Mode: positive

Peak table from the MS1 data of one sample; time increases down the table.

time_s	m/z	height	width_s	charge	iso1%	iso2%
5	145.931	3.0e1	8	-	-	-
6	130.967	4.8e1	8	-	-	-
6	114.967	1.4e1	6	-	-	-
10	118.942	1.6e1	5	-	-	-
11	130.966	4.4e1	8	-	-	-
12	114.074	1.3e1	3	-	-	-
15	139.965	1.2e1	5	-	-	-
16	139.960	1.1e1	11	-	-	-
17	112.959	1.4e1	8	-	-	-
17	114.973	1.3e1	4	-	-	-
17	186.960	3.8e1	7	-	-	-
18	182.979	1.2e1	4	-	-	-
18	142.969	1.2e1	6	-	-	-
20	145.934	3.1e1	7	-	-	-
21	186.957	2.4e1	6	-	-	-
21	258.888	1.1e1	3	-	-	-
21	118.938	1.2e1	5	-	-	-
22	128.951	3.6e1	11	-	-	-
23	142.964	1.3e1	4	-	-	-
23	135.943	1.2e1	9	-	-	-
26	130.966	4.7e1	13	-	-	-
26	114.966	1.3e1	5	-	-	-
26	107.949	1.2e1	7	-	-	-
27	143.958	2.4e1	7	-	-	-
28	143.954	1.9e1	5	-	-	-
29	117.933	2.3e1	6	-	-	-
31	145.929	2.9e1	6	-	-	-
32	128.954	4.4e1	10	-	-	-
33	118.943	1.3e1	8	-	-	-
38	143.957	2.1e1	7	-	-	-
38	145.928	2.3e1	3	-	-	-
39	186.963	2.3e1	3	-	-	-
39	135.942	1.5e1	3	-	-	-
41	146.166	4.0e1	3	-	-	-
42	784.807	2.5e1	3	-	-	-
42	726.859	1.4e1	2	-	-	-
42	441.876	7.2e1	2	-	-	-
42	527.874	5.7e1	3	-	-	-
42	416.866	5.5e1	3	-	-	-
42	117.947	5.1e1	4	-	-	-
42	412.918	4.3e1	4	-	-	-
42	613.874	4.2e1	3	-	-	-
42	105.004	3.9e1	3	-	-	-
42	481.863	3.8e1	4	-	-	-
42	525.899	3.5e1	2	-	-	-
42	116.986	3.1e1	4	-	-	-
42	130.021	2.7e1	3	-	-	-
42	233.926	2.6e1	4	-	-	-
42	153.035	2.5e1	4	-	-	-
42	681.820	1.8e1	3	-	-	-
42	227.984	1.8e1	3	-	-	-
43	701.790	6.5e1	4	-	-	-
43	702.791	6.3e1	2	-	-	-
43	524.901	5.4e1	3	-	-	-
43	296.945	5.3e1	3	-	-	-
43	526.895	5.3e1	4	-	-	-
43	555.853	5.3e1	4	-	-	-
43	557.852	4.6e1	3	-	-	-
43	100.025	4.5e1	4	-	-	-
43	132.998	4.2e1	5	-	-	-
43	556.862	4.1e1	3	-	-	-
43	110.265	3.9e1	3	-	-	-
43	703.777	3.8e1	4	-	-	-
43	330.849	3.7e1	4	-	-	-
43	123.040	3.5e1	4	-	-	-
43	115.991	3.3e1	4	-	-	-
43	156.017	1.9e1	3	-	-	-
43	186.955	1.8e1	4	-	-	-
43	110.308	1.6e1	4	-	-	-
43	410.921	6.8e1	3	-	-	-
43	215.918	6.7e1	4	-	-	-
43	300.903	5.5e1	5	-	-	-
43	482.853	2.3e1	3	-	-	-
44	269.952	7.0e1	4	-	-	-
44	301.898	4.4e1	4	-	-	-
44	141.962	7.0e1	4	-	-	-
46	1115.479	5.4e1	3	-	-	-
46	1098.509	4.6e1	2	-	-	-
46	848.629	4.1e1	2	-	-	-
47	997.527	6.1e1	4	-	-	-
47	1452.337	5.2e1	2	-	-	-
47	882.562	6.9e1	3	-	-	-
47	1218.399	6.4e1	2	-	-	-
47	1291.383	4.2e1	2	-	-	-
47	1550.263	3.7e1	3	-	-	-
48	1118.458	6.2e1	3	-	-	-
48	720.612	5.7e1	3	-	-	-
48	958.519	5.5e1	2	-	-	-
48	1093.459	5.1e1	3	-	-	-
48	1224.410	4.9e1	2	-	-	-
48	1488.276	2.6e1	3	-	-	-
50	294.852	2.5e1	5	-	-	-
51	120.065	5.0e1	3	-	-	-
52	118.087	4.3e1	2	-	-	-
53	214.848	2.2e1	2	-	-	-
54	513.113	2.3e1	3	-	-	-
55	157.047	5.1e1	3	-	-	-
56	324.059	5.2e1	3	-	-	-
56	503.199	5.2e1	5	-	-	-
56	111.045	4.8e1	2	-	-	-
